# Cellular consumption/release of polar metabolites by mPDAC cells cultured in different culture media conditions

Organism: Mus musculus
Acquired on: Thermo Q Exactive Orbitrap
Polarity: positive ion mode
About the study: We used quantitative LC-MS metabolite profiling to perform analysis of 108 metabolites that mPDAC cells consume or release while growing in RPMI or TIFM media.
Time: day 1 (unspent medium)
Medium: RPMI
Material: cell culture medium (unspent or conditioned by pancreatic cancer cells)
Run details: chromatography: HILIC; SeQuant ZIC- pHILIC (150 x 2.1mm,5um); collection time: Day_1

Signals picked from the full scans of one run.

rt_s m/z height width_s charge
395 237.908 1.7e5 11 -
395 128.709 1.7e5 15 -
395 256.782 1.7e5 18 -
395 94.785 1.7e5 20 -
395 245.196 1.7e5 19 -
395 74.852 1.7e5 14 -
395 753.776 1.6e5 23 -
395 97.533 1.6e5 18 -
395 107.608 1.6e5 10 -
395 74.222 1.6e5 10 -
395 74.240 1.5e5 18 -
395 102.889 1.5e5 20 -
395 108.151 1.4e5 19 -
395 179.950 1.4e5 18 -
395 90.458 1.2e5 10 -
395 320.606 1.2e5 19 -
395 72.399 9.6e4 7 -
396 662.510 2.7e5 12 -
396 159.621 2.5e5 14 -
396 136.105 2.0e5 15 -
396 85.216 1.9e5 13 -
396 200.165 1.9e5 58 -
396 753.794 1.8e5 13 -
396 188.445 1.8e5 19 -
396 92.482 1.8e5 18 -
396 232.648 1.8e5 8 -
396 211.764 1.7e5 23 -
396 98.837 1.6e5 10 -
396 271.362 1.6e5 18 -
396 152.945 1.6e5 10 -
396 109.809 1.6e5 26 -
396 72.699 1.5e5 12 -
396 90.042 1.4e5 12 -
396 85.225 1.3e5 10 -
396 75.805 1.2e5 8 -
396 113.241 1.2e5 29 -
396 82.647 1.2e5 20 -
396 87.603 1.1e5 18 -
396 91.725 1.0e5 17 -
396 85.223 9.9e4 10 -
396 78.099 9.6e4 18 -
397 159.565 4.4e5 10 -
397 176.066 4.1e5 20 -
397 212.106 3.3e5 20 -
397 865.302 2.6e5 12 -
397 424.000 2.3e5 8 -
397 160.097 2.1e5 39 -
397 469.812 2.1e5 18 -
397 176.483 1.9e5 12 -
397 185.129 1.8e5 106 -
397 115.618 1.7e5 24 -
397 81.562 1.6e5 17 -
397 464.020 1.6e5 13 -
397 74.232 1.5e5 7 -
397 454.005 1.4e5 12 -
397 158.611 1.4e5 19 -
397 115.018 1.3e5 11 -
397 104.427 1.3e5 27 -
397 71.804 1.3e5 17 -
397 89.217 1.3e5 18 -
397 98.002 1.3e5 21 -
397 79.115 1.1e5 27 -
397 85.236 1.1e5 17 -
397 82.284 1.0e5 20 -
397 86.032 1.0e5 24 -
398 296.062 4.5e5 17 -
398 662.503 2.9e5 14 -
398 425.301 2.5e5 12 -
398 221.093 2.5e5 23 -
398 195.088 2.4e5 23 -
398 647.459 2.2e5 11 -
398 350.413 2.0e5 19 -
398 173.137 1.9e5 18 -
398 216.059 1.9e5 15 -
398 192.272 1.8e5 25 -
398 149.338 1.8e5 19 -
398 264.964 1.4e5 25 -
398 117.451 1.3e5 12 -
398 93.018 1.2e5 14 -
400 74.097 6.2e5 91 -
400 132.063 5.5e5 6 -
400 159.562 4.7e5 20 -
400 123.103 3.3e5 10 -
400 444.271 3.0e5 14 -
400 232.140 2.5e5 24 -
400 263.197 2.4e5 15 -
400 586.858 2.2e5 21 -
400 294.448 2.1e5 19 -
400 134.103 1.9e5 13 -
400 301.951 1.8e5 18 -
400 168.776 1.5e5 30 -
400 312.400 1.4e5 10 -
400 119.328 1.3e5 25 -
400 440.385 1.3e5 17 -
400 88.810 1.3e5 13 -
400 94.053 1.1e5 18 -
401 331.223 2.8e5 20 -
401 215.095 1.9e5 26 -
401 384.581 1.7e5 5 -
401 115.998 1.1e5 17 -
401 98.826 1.0e5 10 -
401 74.224 8.3e4 10 -
402 311.033 6.0e5 14 -
402 865.317 2.2e5 20 -
402 152.074 2.1e5 14 -
402 100.112 1.4e5 7 -
402 212.128 1.3e5 11 -
403 272.080 5.5e5 14 -
403 376.140 4.9e5 11 -
403 175.119 2.9e5 30 -
403 182.061 2.8e5 15 -
403 279.122 1.8e5 6 -
403 424.005 1.6e5 21 -
403 227.563 1.0e5 8 -
404 134.035 5.5e5 6 -
404 377.050 2.3e5 11 -
404 201.160 1.1e5 7 -
404 257.170 9.1e4 7 -
406 159.089 3.3e5 23 -
406 168.069 1.5e5 13 -
406 334.094 1.1e5 8 -
406 246.243 1.0e5 24 -
406 213.124 8.4e4 24 -
406 117.451 6.5e4 14 -
407 260.163 4.6e5 23 -
407 424.110 2.6e5 6 -
407 117.186 1.9e5 6 -
407 335.096 1.6e5 5 -
407 136.097 1.2e5 5 -
407 188.128 8.1e4 11 -
408 150.076 4.7e5 10 -
408 276.091 2.2e5 26 -
408 150.031 1.5e5 14 -
408 294.444 1.4e5 8 -
408 199.170 9.3e4 24 -
409 150.040 4.2e5 7 -
409 87.027 1.1e5 11 -
409 240.171 9.9e4 21 -
409 158.082 9.7e4 54 -
409 237.908 9.2e4 20 -
410 422.128 4.4e5 13 -
410 150.072 3.2e5 8 -
410 477.167 2.7e5 13 -
410 638.269 2.4e5 7 -
410 118.065 1.6e5 16 -
410 150.010 1.5e5 17 -
410 150.036 1.5e5 17 -
410 394.353 1.1e5 25 -
410 261.074 1.0e5 10 -
410 90.037 1.0e5 17 -
410 98.830 9.5e4 6 -
410 107.608 9.4e4 21 -
410 151.097 9.0e4 7 -
410 133.018 8.4e4 8 -
410 117.085 7.1e4 7 -
412 102.055 2.2e5 13 -
412 246.124 2.0e5 18 -
412 315.159 1.7e5 19 -
412 342.203 1.3e5 13 -
412 157.071 1.0e5 14 -
412 389.193 9.5e4 12 -
412 211.765 7.9e4 10 -
412 85.260 7.5e4 16 -
412 88.810 6.2e4 18 -
413 361.147 3.6e5 17 -
413 159.568 1.6e5 10 -
413 487.394 1.5e5 17 -
413 234.015 1.4e5 17 -
413 184.108 1.2e5 20 -
413 384.583 1.1e5 12 -
413 416.215 8.6e4 24 -
413 89.079 7.7e4 25 -
413 113.827 7.6e4 10 -
413 85.235 7.6e4 10 -
413 88.796 5.6e4 6 -
414 194.023 3.5e5 16 -
414 134.032 2.2e5 12 -
414 74.024 1.9e5 17 -
414 131.163 1.5e5 24 -
414 316.191 1.2e5 12 -
414 105.057 1.0e5 6 -
414 506.437 8.0e4 16 -
414 213.143 7.1e4 18 -
414 193.570 6.1e4 8 -
414 75.486 5.9e4 8 -
414 74.220 5.9e4 10 -
415 151.056 5.5e5 17 -
415 150.078 3.9e5 13 -
415 388.190 3.7e5 17 -
415 150.048 3.7e5 8 -
415 132.098 2.9e5 5 -
415 150.070 2.7e5 13 -
415 249.062 2.5e5 17 -
415 239.107 2.3e5 25 -
415 227.080 1.5e5 16 -
415 88.800 1.0e5 5 -
415 341.051 9.4e4 12 -
415 141.668 5.2e4 10 -
416 150.067 6.2e5 13 -
416 144.081 4.2e5 19 -
